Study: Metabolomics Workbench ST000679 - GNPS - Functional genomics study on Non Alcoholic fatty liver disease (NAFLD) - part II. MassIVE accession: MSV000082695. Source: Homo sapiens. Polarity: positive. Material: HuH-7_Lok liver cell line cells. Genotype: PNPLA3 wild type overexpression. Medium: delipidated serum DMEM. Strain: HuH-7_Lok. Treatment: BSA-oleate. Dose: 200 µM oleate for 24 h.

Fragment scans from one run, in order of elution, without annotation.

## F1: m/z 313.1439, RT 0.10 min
Peak m/z	RelativeIntensity
149.0186	100
91.0520	83
205.0792	36
239.0659	5
59.0603	3
296.2285	2
65.0384	2
121.0250	2
278.2078	2
271.9333	2
296.1889	2
165.1214	1
296.2068	1
295.2029	1
170.0385	1
212.0842	1
93.0324	1
253.2095	1
210.1248	1
170.0773	1

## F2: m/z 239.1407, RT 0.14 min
Peak m/z	RelativeIntensity
239.1391	100
163.0755	34
197.0934	18
105.0321	14
155.0470	8
127.0510	7
152.0704	6
170.0852	6
128.0355	4
154.0829	4
127.0877	4
84.0841	3
59.0517	3
197.1253	3
98.9734	2
180.9778	2
80.9471	2
77.0359	2
155.0775	2
59.0587	2
113.0336	2
169.0961	2
88.1110	1
180.0776	1
222.1403	1
222.1556	1
77.0473	1
209.1000	1

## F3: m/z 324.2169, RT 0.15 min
Peak m/z	RelativeIntensity
324.2177	100
149.0219	54
279.1586	52
205.0863	24
223.1067	6
279.0900	5
282.1872	3
307.1630	3
282.9777	2
282.1423	2
289.1651	2
201.0495	1
181.0580	1
222.8746	1
289.2119	1
87.0485	1
240.1351	1
121.0266	1
84.0805	1
307.2747	1
131.0816	1
101.0564	1
261.1782	1
251.0548	1
241.1513	1
95.0843	1
307.2122	1
307.2542	1

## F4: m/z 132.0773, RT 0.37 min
Peak m/z	RelativeIntensity
132.0738	100
90.0532	32
86.0954	28
114.0640	2
69.0683	2
87.0540	2
56.0522	1
69.0394	1
55.0570	1

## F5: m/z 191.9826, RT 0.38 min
Peak m/z	RelativeIntensity
191.9821	100
91.0544	6
149.9894	2
100.1110	1
86.0990	1
174.0166	1
174.1665	1

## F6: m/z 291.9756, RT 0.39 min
Peak m/z	RelativeIntensity
291.9757	100
193.9899	29
230.9230	9
191.9811	7
210.0116	6
112.8974	3
248.9326	2
209.9848	2
263.0886	1
111.9154	1
210.0613	1
116.8940	1
208.0189	1
136.9420	1
114.8939	1
194.0381	1
192.0238	1
192.0365	1
192.0058	1
275.1153	1
273.9840	1
209.9373	1

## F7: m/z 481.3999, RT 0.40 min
Peak m/z	RelativeIntensity
481.3997	100
136.9388	10
316.9188	7
218.9426	7
300.9473	4
112.8963	3
234.9126	3
342.2621	3
140.1433	2
297.0700	2
308.8514	2
407.1079	2
296.0632	2
284.8105	2
317.1100	2
382.9409	2
317.1239	1
383.1409	1
332.9037	1
58.0678	1
222.9897	1
284.9724	1
202.9645	1
285.8100	1
382.9671	1
114.8925	1
392.6706	1
224.9865	1

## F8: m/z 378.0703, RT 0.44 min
Peak m/z	RelativeIntensity
296.0664	100
181.9620	67
279.9435	47
280.0953	40
221.0176	23
197.9759	21
295.9298	15
195.9738	14
303.9151	14
280.0193	12
236.9953	12
104.1055	9
112.8955	7
214.9447	7
245.9535	6
136.9388	6
222.9872	5
360.0044	5
239.1293	4
296.0242	4
114.8901	4
180.0046	4
86.0955	4
296.1299	3
151.9511	3
361.1743	3
343.2484	3
319.8752	3

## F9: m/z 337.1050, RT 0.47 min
Peak m/z	RelativeIntensity
337.1077	100
138.9375	8
255.1010	6
59.0631	6
136.9384	5
277.0723	4
238.9103	4
164.0742	3
236.9191	3
279.1565	2
255.0618	2
104.0537	2
262.9267	2
238.9349	2
292.9138	2
292.8867	2
261.9295	2
180.9626	1
239.1251	1
146.0659	1
112.8996	1
140.9386	1
265.1909	1
203.1058	1
96.9279	1
267.9970	1
249.1423	1
239.1640	1

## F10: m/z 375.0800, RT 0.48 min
Peak m/z	RelativeIntensity
375.0805	100
277.0824	42
136.9394	12
112.8930	6
277.0549	5
339.1347	4
293.1090	3
293.0532	3
293.0911	2
314.9830	2
276.8954	2
293.0816	2
357.1934	2
292.8782	2
277.0205	2
256.9644	2
315.0788	2
222.9877	2
340.2402	2
292.8685	1
262.9378	1
210.8643	1
276.9113	1
253.1382	1
245.0611	1
218.9343	1
112.9085	1
94.9351	1

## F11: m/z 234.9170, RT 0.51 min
Peak m/z	RelativeIntensity
136.9401	100
234.9166	28
179.1091	3
57.0726	2
133.0634	2
119.0491	1
135.0813	1

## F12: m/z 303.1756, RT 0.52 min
Peak m/z	RelativeIntensity
303.1736	100
200.1552	30
286.1468	13
142.1586	6
183.1190	2
136.9391	2
130.0529	2
116.0536	2
162.0228	2
116.0171	2
138.9368	2
69.0700	1
226.1545	1
122.9247	1
286.1785	1
268.1983	1
157.1050	1
154.1613	1
226.1809	1
81.0719	1
250.1845	1
55.0572	1
144.0098	1
243.1324	1
234.9301	1
221.0327	1
57.0725	1
112.0386	1

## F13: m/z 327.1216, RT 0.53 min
Peak m/z	RelativeIntensity
327.1237	100
174.9888	14
98.9855	11
250.9976	7
282.1799	4
207.9978	3
153.0723	3
152.0573	3
215.0217	3
197.0611	3
309.1956	2
251.0117	2
245.0918	2
226.0711	2
310.2368	2
309.2479	2
208.1033	2
59.0620	2
251.0423	2
126.1275	2
239.1086	2
120.0786	2
142.1552	2
264.1933	1
310.1321	1
310.2167	1
309.2213	1
163.1148	1

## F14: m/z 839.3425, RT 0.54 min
Peak m/z	RelativeIntensity
453.1690	100
425.1378	38
839.3436	13

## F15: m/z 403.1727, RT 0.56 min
Peak m/z	RelativeIntensity
119.0483	100
283.1154	71
387.1799	34
265.1054	29
385.1646	23
249.1111	9
267.1172	8
147.0647	8
137.0587	6
105.0712	6
129.0568	5
152.1056	5
224.1045	4
305.0813	4
222.9946	4
305.1168	4
321.1169	3
266.1123	3
204.1757	3
299.0649	3
111.0437	3
385.2079	3
105.0324	3
117.0664	3
321.0941	3
119.0825	3
136.9420	2
113.0610	2

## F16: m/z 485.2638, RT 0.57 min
Peak m/z	RelativeIntensity
485.2649	100
71.0617	27
425.1276	4
425.1552	1
99.0927	1
102.0955	1
283.1734	1
284.1791	1
468.3694	1
124.9920	1
245.0466	1
263.0589	1
468.3231	1
468.2425	1
219.0411	1
483.7101	1
483.7325	1
467.2965	1
302.1924	1
427.1330	1

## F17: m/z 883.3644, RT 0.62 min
Peak m/z	RelativeIntensity
453.1688	100
883.3690	24
469.1618	22
437.1946	2
455.1689	1

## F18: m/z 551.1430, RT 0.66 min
Peak m/z	RelativeIntensity
453.1696	100
551.1451	14
469.1624	2
491.1286	2

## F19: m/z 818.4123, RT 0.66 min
Peak m/z	RelativeIntensity
415.2121	100
432.2369	52
818.4138	38
387.1876	25
404.2106	10
119.0855	9
281.1365	6
135.0790	3
331.1336	2
397.1983	2
295.1154	1
413.8890	1
453.1663	1
267.1245	1
404.2560	1
455.1747	1

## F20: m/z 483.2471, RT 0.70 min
Peak m/z	RelativeIntensity
483.2499	100
415.2099	23
69.0459	21
119.0860	10
466.1855	6
281.1402	2
135.0833	2
423.2261	2
448.3152	1
465.2803	1
183.1746	1
425.1525	1
423.2125	1
388.2057	1
107.0842	1
382.1864	1
97.0772	1
305.2556	1
133.0650	1
441.2337	1

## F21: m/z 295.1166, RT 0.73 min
Peak m/z	RelativeIntensity
133.0652	100
277.2174	29
278.1822	22
222.1195	21
105.0706	15
221.1120	14
277.1088	10
162.0997	9
165.0166	7
151.1118	7
151.0749	6
127.0402	6
204.1095	6
260.1790	5
212.1383	5
149.0233	5
277.1637	5
97.0312	5
161.0978	5
179.1107	4
249.2196	4
253.1702	4
217.0847	4
149.1267	4
165.0554	4
133.1030	4
91.0566	4
166.0697	4

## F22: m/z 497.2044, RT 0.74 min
Peak m/z	RelativeIntensity
497.1999	100
363.1307	21
437.1936	20
229.0557	15
438.2014	3
155.0183	3
143.0195	3
439.2010	2
83.0619	1
259.0902	1
139.0230	1
333.1201	1
479.2867	1
273.0928	1
167.0170	1
211.0464	1
153.0421	1
396.1564	1
169.0367	1
437.2340	1
480.3526	1
113.0111	1
119.0855	1
111.0921	1
363.1601	1
303.1016	1
285.0931	1
284.1844	1

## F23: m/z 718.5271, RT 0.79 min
Peak m/z	RelativeIntensity
718.5273	100
304.2990	85
439.2030	8
290.2687	7
415.2149	7
438.1915	6
453.1693	5
603.5433	5
503.2975	3
701.5048	2
304.1484	2
437.1945	2
387.1854	2
440.1913	2
432.2440	2
454.1574	2
603.5106	2
283.1708	1
567.3852	1
133.0871	1
272.0947	1
440.2068	1
281.1450	1
303.3377	1
89.0627	1
304.2228	1
327.1933	1
658.2698	1

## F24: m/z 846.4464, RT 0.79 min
Peak m/z	RelativeIntensity
415.2119	100
432.2388	29
846.4453	17
119.0853	9
281.1385	6
135.0796	3
397.2019	2
295.1170	1

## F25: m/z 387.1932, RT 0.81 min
Peak m/z	RelativeIntensity
387.1947	100
331.1313	83
370.1859	47
314.1237	30
175.0155	27
275.0667	9
313.1221	7
231.0777	6
83.0492	3
258.0613	3
227.0421	2
257.0559	2
133.0634	1
105.0706	1
370.2393	1
147.1177	1
327.0754	1
369.1934	1
228.0495	1

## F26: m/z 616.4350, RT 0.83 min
Peak m/z	RelativeIntensity
230.2482	100
599.4393	11
338.2320	2
201.2405	2
453.1536	2
202.1413	2
581.4175	2
523.4011	2
415.2717	2
212.2388	2
133.0842	2
188.1776	2
557.1738	1
415.2251	1
200.2335	1
265.1616	1
371.2202	1
415.2451	1
437.1865	1
89.0620	1
557.1556	1
274.2738	1

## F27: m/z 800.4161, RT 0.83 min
Peak m/z	RelativeIntensity
415.2107	100
369.1822	51
800.4213	35
386.2104	25
432.2386	24
313.1215	11
119.0866	8
281.1379	5
135.0797	2
397.1964	2
295.1172	1
386.3389	1
438.2023	1
368.0219	1

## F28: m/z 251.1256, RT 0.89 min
Peak m/z	RelativeIntensity
133.0649	100
149.0232	47
251.1277	35
177.0548	12
105.0689	12
121.0281	5
233.1899	4
233.1575	4
205.0874	3
234.1993	3
103.0551	3
79.0554	2
193.1030	2
59.0560	2
215.1765	2
209.1335	2
145.0605	2
216.1434	2
91.0555	2
151.0773	2
149.0566	2
209.1021	2
233.0462	2
83.0503	1
167.0845	1
113.9507	1
107.0861	1
137.0920	1

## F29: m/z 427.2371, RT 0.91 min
Peak m/z	RelativeIntensity
427.2343	100
59.0626	18
410.3211	5
119.0862	1
283.0937	1
409.3260	1
133.0874	1
344.9887	1
133.0650	1

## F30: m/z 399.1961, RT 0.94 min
Peak m/z	RelativeIntensity
343.1310	100
399.1964	95
287.0701	21
119.0846	14
317.1160	10
227.0471	8
250.0938	6
283.1081	5
338.9650	4
175.0151	4
235.1493	3
83.0505	3
381.3143	3
299.1597	2
298.0971	2
382.2928	2
256.9673	2
136.0615	2
257.0616	1
128.0619	1
364.2894	1
220.1302	1
147.0793	1
339.2114	1
298.1656	1
129.0707	1
135.0800	1
